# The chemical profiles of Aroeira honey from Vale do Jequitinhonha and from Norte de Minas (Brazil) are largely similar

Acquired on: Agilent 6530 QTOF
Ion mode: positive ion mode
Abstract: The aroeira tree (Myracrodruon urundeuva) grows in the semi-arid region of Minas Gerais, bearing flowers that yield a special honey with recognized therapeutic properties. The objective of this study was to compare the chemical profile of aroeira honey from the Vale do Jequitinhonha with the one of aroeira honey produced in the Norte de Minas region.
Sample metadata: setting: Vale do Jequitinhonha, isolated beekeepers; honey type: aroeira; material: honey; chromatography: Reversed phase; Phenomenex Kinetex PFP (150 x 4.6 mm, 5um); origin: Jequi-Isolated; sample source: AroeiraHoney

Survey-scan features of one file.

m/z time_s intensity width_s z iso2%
346.091 607 1.4e3 8 - -
476.307 608 4.9e3 4 1 -
121.084 608 3.1e3 4 - -
350.175 608 2.5e3 4 - -
103.054 608 2.0e3 5 - -
308.108 608 1.4e3 6 - -
188.038 608 1.4e3 4 - -
388.132 608 1.2e3 41 - -
497.233 608 1.2e3 5 - -
380.128 608 1.2e3 4 - -
289.125 608 1.1e3 5 - -
333.185 608 2.2e3 15 - -
232.028 608 1.9e3 6 - -
243.941 608 1.1e3 19 - -
343.136 609 1.5e3 9 - -
132.103 609 1.1e3 14 - -
249.115 609 1.1e3 3 - -
227.110 609 3.1e3 6 - -
324.108 609 2.4e3 5 - -
212.106 609 2.4e3 5 - -
167.062 609 1.9e3 9 - -
150.125 609 1.3e3 10 - -
162.057 609 1.2e3 8 - -
109.065 610 2.0e3 10 - -
195.055 610 1.7e3 7 - -
261.124 610 1.7e3 11 - -
127.073 610 1.5e3 7 - -
159.011 610 1.4e3 4 - -
116.931 610 1.3e3 15 - -
134.059 610 2.4e3 4 - -
144.081 610 1.9e3 6 - -
215.125 610 1.3e3 10 - -
234.147 610 1.2e3 30 - -
211.027 611 2.8e3 4 - -
347.120 611 2.2e3 7 - -
303.145 611 2.1e3 26 - -
229.133 611 2.1e3 5 - -
213.070 611 1.8e3 5 - -
579.294 611 1.5e3 5 - -
277.179 611 1.2e3 23 - -
134.061 611 2.1e3 8 - -
353.151 611 2.1e3 7 1 -
353.303 611 1.2e3 23 - -
273.221 611 1.1e3 10 - -
521.283 611 1.1e3 4 - -
121.028 612 3.6e3 15 - -
495.243 612 2.0e3 4 - -
363.114 612 1.4e3 11 - -
114.091 612 1.3e3 5 - -
330.176 612 1.2e3 13 - -
274.106 612 1.2e3 4 - -
151.029 612 1.1e3 11 - -
313.169 612 1.8e3 3 - -
181.084 612 1.8e3 9 - -
241.098 613 3.0e3 5 - -
301.194 613 2.5e3 5 - -
335.100 613 2.0e3 5 - -
209.154 613 1.4e3 5 - -
387.142 613 1.2e3 5 - -
259.149 613 1.2e3 6 - -
420.156 613 4.9e3 4 1 -
315.155 613 3.9e3 19 - -
223.089 613 1.3e3 4 - -
211.089 613 1.2e3 3 - -
463.172 613 1.2e3 3 - -
122.053 613 1.1e3 5 - -
161.059 614 2.6e3 23 - -
265.023 614 1.7e3 27 - -
373.147 614 1.4e3 5 - -
152.902 614 1.2e3 19 - -
339.245 614 1.2e3 4 - -
308.112 614 1.8e3 12 - -
251.119 614 1.7e3 5 - -
233.135 614 1.1e3 12 - -
297.097 615 2.2e3 7 - -
197.071 615 1.9e3 17 - -
289.160 615 1.2e3 5 - -
161.095 615 1.2e3 9 - -
353.066 615 1.1e3 3 - -
158.059 615 4.9e3 4 - -
347.124 615 2.5e3 7 - -
293.129 615 2.2e3 4 - -
146.059 615 2.2e3 6 - -
375.119 615 1.7e3 8 - -
323.142 615 1.4e3 6 - -
262.108 615 1.3e3 24 - -
159.066 616 3.3e3 3 - -
110.975 616 3.1e3 8 - -
309.099 616 2.4e3 4 - -
109.065 616 1.6e3 4 - -
325.271 616 1.5e3 21 - -
135.116 616 1.4e3 6 - -
394.177 616 1.2e3 3 - -
119.086 617 2.9e3 5 - -
144.045 617 1.4e3 4 - -
121.100 617 2.4e3 5 - -
475.206 617 2.2e3 5 - -
439.186 617 2.1e3 4 - -
161.132 617 1.9e3 5 - -
147.117 617 1.8e3 5 - -
239.121 617 1.4e3 6 - -
112.955 617 1.3e3 33 - -
369.142 617 1.2e3 7 - -
185.107 618 3.4e3 5 - -
189.127 618 2.9e3 4 - -
165.126 618 2.8e3 6 - -
416.250 618 1.9e3 4 - -
565.282 618 1.9e3 3 - -
399.222 618 1.2e3 4 - -
110.070 618 1.2e3 13 - -
135.044 618 5.0e3 9 1 -
167.108 618 1.2e3 8 - -
305.156 618 1.2e3 6 - -
133.101 618 1.2e3 6 - -
356.110 619 4.5e3 4 1 -
348.106 619 2.3e3 27 - -
330.123 619 1.7e3 6 - -
288.122 619 3.1e3 4 - -
349.102 619 2.4e3 5 - -
270.113 619 1.9e3 3 - -
416.159 619 1.8e3 4 - -
120.953 619 1.5e3 58 - -
245.078 619 1.3e3 10 - -
209.110 619 1.2e3 5 - -
241.944 620 2.9e3 294 - -
349.099 620 2.7e3 33 - -
201.124 620 1.1e3 5 - -
367.129 620 2.9e3 5 - -
313.176 620 2.1e3 8 - -
441.801 620 1.7e3 24 - -
122.127 620 1.1e3 9 - -
316.158 621 1.1e3 14 - -
261.124 621 1.6e3 3 - -
257.068 621 1.1e3 5 - -
298.242 621 1.1e3 5 - -
425.213 621 1.1e3 17 - -
271.204 621 1.1e3 11 - -
435.185 622 1.3e3 4 - -
273.131 622 1.2e3 5 - -
139.005 622 1.2e3 15 - -
285.118 622 1.1e3 5 - -
395.159 622 5.0e3 4 1 -
136.075 622 1.3e3 5 - -
289.124 622 1.1e3 12 - -
241.103 623 2.6e3 5 - -
146.061 623 1.6e3 9 - -
109.072 623 1.5e3 10 - -
365.107 623 1.3e3 13 - -
299.160 623 1.1e3 8 - -
295.166 623 1.1e3 7 - -
234.148 623 1.3e3 14 - -
104.107 623 1.2e3 8 - -
165.127 624 2.8e3 5 - -
261.127 624 1.6e3 2 - -
144.080 624 1.6e3 6 - -
137.096 624 1.3e3 14 - -
353.173 624 1.2e3 3 - -
270.109 624 1.1e3 5 - -
120.081 624 4.6e3 6 - -
123.080 624 4.1e3 5 - -
266.117 624 1.9e3 4 - -
341.266 624 1.4e3 19 - -
189.127 625 2.6e3 7 - -
244.941 625 2.3e3 91 - -
356.177 625 2.1e3 3 - -
185.071 625 2.1e3 5 - -
131.085 625 1.2e3 13 - -
257.135 625 1.1e3 5 - -
121.100 625 3.0e3 5 - -
208.141 625 2.4e3 6 - -
207.099 625 2.1e3 5 - -
353.115 625 1.8e3 3 - -
310.120 625 1.3e3 6 - -
503.306 626 3.1e3 3 - -
388.136 626 1.4e3 4 - -
167.034 626 1.2e3 18 - -
520.333 626 3.6e3 5 1 -
293.127 626 2.5e3 9 - -
309.101 626 2.2e3 6 - -
211.004 626 1.4e3 9 - -
139.075 626 1.1e3 16 - -
297.127 626 1.1e3 12 - -
215.125 626 1.1e3 9 - -
123.116 627 3.8e3 5 - -
197.071 627 2.3e3 6 - -
147.115 627 1.9e3 6 - -
219.060 627 1.7e3 7 - -
407.223 627 1.1e3 4 - -
365.095 627 2.7e3 4 - -
138.089 627 2.3e3 8 - -
356.180 627 1.8e3 5 - -
373.150 627 1.8e3 7 - -
124.990 627 1.5e3 8 - -
377.126 627 1.2e3 3 - -
328.144 627 1.2e3 8 - -
225.149 627 1.1e3 3 - -
263.126 628 3.2e3 4 - -
195.032 628 3.1e3 6 - -
393.107 628 3.1e3 4 - -
343.172 628 2.4e3 5 1 -
291.113 628 2.3e3 4 - -
293.099 628 2.1e3 4 - -
371.158 628 2.0e3 10 - -
287.112 628 1.7e3 10 - -
227.116 628 1.7e3 5 - -
125.060 628 1.1e3 6 - -
239.092 628 1.1e3 4 - -
121.064 628 3.5e3 3 - -
273.101 628 2.3e3 4 - -
287.109 628 2.1e3 11 - -
303.120 628 1.8e3 3 - -
229.015 628 1.8e3 8 - -
179.063 628 1.6e3 6 - -
312.168 628 1.5e3 5 - -
330.129 628 1.1e3 5 - -
367.128 628 1.1e3 2 - -
353.110 628 1.1e3 4 - -
167.060 629 3.4e3 8 - -
373.146 629 1.7e3 6 - -
116.930 629 1.2e3 8 - -
225.107 629 1.2e3 16 - -
195.055 629 1.2e3 7 - -
207.030 629 1.2e3 9 - -
135.043 629 3.1e3 6 - -
407.130 629 1.1e3 10 - -
197.048 630 3.4e3 7 - -
200.059 630 2.9e3 9 - -
539.266 630 1.7e3 4 - -
134.892 630 1.2e3 14 - -
136.078 630 1.1e3 3 - -
249.146 631 1.9e3 4 - -
204.980 631 1.2e3 17 - -
449.181 631 1.1e3 6 - -
209.153 631 2.1e3 5 - -
151.111 631 1.7e3 7 - -
377.213 631 1.2e3 10 - -
121.028 632 3.9e3 4 - -
167.034 632 1.8e3 9 - -
363.112 632 1.4e3 7 - -
367.068 632 1.3e3 4 - -
329.171 632 4.3e3 38 - -
315.156 632 3.8e3 11 - -
261.044 632 2.2e3 6 - -
355.129 632 1.7e3 5 - -
279.159 632 1.6e3 35 - -
579.292 632 1.5e3 3 - -
125.095 632 1.2e3 5 - -
376.131 632 1.1e3 5 - -
121.097 632 1.1e3 5 - -
105.034 632 1.1e3 13 - -
379.285 632 1.1e3 6 - -
297.239 633 4.4e3 37 1 -
273.183 633 2.2e3 24 - -
241.141 633 2.0e3 7 - -
345.150 633 1.6e3 7 - -
311.140 633 1.2e3 6 - -
303.178 634 1.9e3 14 - -
261.126 634 1.7e3 9 - -
388.129 634 1.5e3 10 - -
210.124 634 1.4e3 7 - -
141.958 634 1.2e3 23 - -
243.940 634 1.2e3 17 - -
173.080 635 4.8e3 6 - -
111.044 635 2.0e3 6 - -
155.069 635 1.7e3 5 - -
199.064 635 1.4e3 10 - -
217.106 635 3.1e3 8 - -
339.134 636 3.6e3 5 - -
281.096 636 1.7e3 6 - -
113.965 636 1.2e3 6 - -
179.142 636 2.6e3 32 - -
261.122 636 2.1e3 4 - -
165.054 637 2.3e3 7 - -
133.101 637 1.8e3 7 - -
189.050 637 1.3e3 6 - -
163.038 637 1.3e3 12 - -
460.275 637 1.3e3 6 - -
251.022 638 4.0e3 4 - -
340.165 638 3.3e3 3 - -
289.129 638 1.4e3 10 - -
111.089 638 1.3e3 6 - -
146.060 638 1.9e3 9 - -
280.145 638 1.7e3 4 - -
181.077 638 1.3e3 5 - -
150.090 638 1.2e3 4 - -
517.225 639 2.9e3 5 1 -
227.082 639 1.4e3 5 - -
307.142 639 1.3e3 5 - -
345.153 639 2.7e3 7 - -
137.095 639 1.9e3 6 - -
213.063 639 1.7e3 5 - -
292.144 639 1.7e3 3 - -
265.024 639 1.7e3 16 - -
201.120 639 1.6e3 4 - -
401.111 639 1.4e3 6 - -
394.300 640 1.2e3 17 - -
210.127 640 1.2e3 4 - -
271.107 640 1.1e3 8 - -
245.080 641 1.4e3 9 - -
107.049 641 1.3e3 10 - -
579.291 641 1.3e3 6 - -
382.147 641 1.2e3 26 - -
237.111 641 1.1e3 6 - -
395.154 641 1.1e3 7 - -
315.154 641 4.3e3 5 - -
564.359 641 3.2e3 4 - -
263.088 641 2.5e3 5 - -
547.199 641 1.8e3 14 1 -
379.101 641 1.5e3 5 - -
363.110 641 1.3e3 3 - -
111.087 641 1.2e3 3 - -
237.107 641 1.2e3 6 - -
348.126 641 1.1e3 4 - -
137.964 641 1.1e3 9 - -
383.125 642 2.1e3 6 - -
119.048 642 2.0e3 4 - -
365.107 642 1.6e3 4 - -
159.080 642 1.3e3 6 - -
108.056 642 1.1e3 5 - -
211.027 642 1.1e3 9 - -
379.283 642 1.1e3 6 - -
135.079 642 3.0e3 6 - -
369.148 642 2.9e3 6 1 -
123.080 642 2.7e3 3 - -
134.071 642 2.6e3 4 - -
416.129 642 2.1e3 9 - -
118.041 642 1.6e3 6 - -
255.083 642 1.5e3 4 - -
213.044 642 1.5e3 6 - -
132.100 642 1.4e3 8 - -
318.155 642 1.2e3 4 - -
152.078 642 1.1e3 3 - -
223.004 643 4.7e3 5 - -
219.061 643 4.5e3 4 - -
333.004 643 2.7e3 5 - -
547.331 643 2.1e3 4 - -
415.115 643 1.5e3 3 - -
245.076 643 1.4e3 7 - -
350.113 643 1.4e3 2 - -
257.020 643 1.4e3 3 - -
122.129 643 1.3e3 10 - -
111.091 643 1.3e3 4 - -
351.135 643 1.2e3 8 - -
447.075 643 1.2e3 3 - -
316.152 643 1.2e3 5 - -
299.157 643 1.1e3 2 - -
151.075 643 4.2e3 5 - -
265.055 643 4.0e3 4 1 -
179.069 643 2.9e3 10 - -
453.082 643 2.9e3 4 - -
220.095 643 1.7e3 5 - -
109.013 643 1.5e3 3 - -
474.173 643 1.3e3 8 - -
103.053 643 1.3e3 9 - -
324.139 643 1.1e3 3 - -
148.076 644 3.2e3 4 - -
217.017 644 1.3e3 3 - -
286.979 644 1.2e3 3 - -
441.298 644 1.1e3 9 - -
189.065 644 2.5e3 4 - -
402.166 644 1.2e3 7 - -
346.121 644 1.1e3 7 - -
249.140 644 1.1e3 5 - -
285.123 645 2.8e3 19 1 -
280.096 645 1.9e3 5 - -
366.144 645 1.1e3 7 - -
176.070 645 3.0e3 4 - -
261.122 645 2.2e3 12 - -
365.183 645 1.8e3 7 - -
268.114 645 1.2e3 6 - -
198.053 645 1.1e3 4 - -
158.059 646 4.3e3 4 - -
118.065 646 4.1e3 4 - -
371.126 646 2.6e3 3 - -
260.021 646 1.4e3 3 - -
216.979 646 1.3e3 6 - -
373.182 646 2.2e3 5 - -
167.062 646 1.5e3 7 - -
149.095 646 1.1e3 5 - -
449.178 647 1.7e3 5 - -
109.028 647 1.3e3 32 - -
307.144 647 1.2e3 4 - -
297.126 647 1.1e3 12 - -
214.018 647 1.1e3 4 - -
309.124 647 1.7e3 10 - -
247.093 647 1.4e3 6 - -
425.211 647 1.2e3 11 - -
105.069 648 4.5e3 10 - -
924.014 648 1.4e3 14 - -
145.074 648 1.4e3 8 - -
179.108 648 1.2e3 3 - -
371.166 648 3.1e3 7 - -
353.155 648 1.9e3 17 - -
425.172 648 1.5e3 6 - -
653.334 648 1.2e3 5 - -
147.079 648 1.2e3 7 - -
205.122 649 4.9e3 4 - -
150.091 649 3.3e3 4 - -
271.114 649 2.2e3 12 - -
187.111 649 1.4e3 4 - -
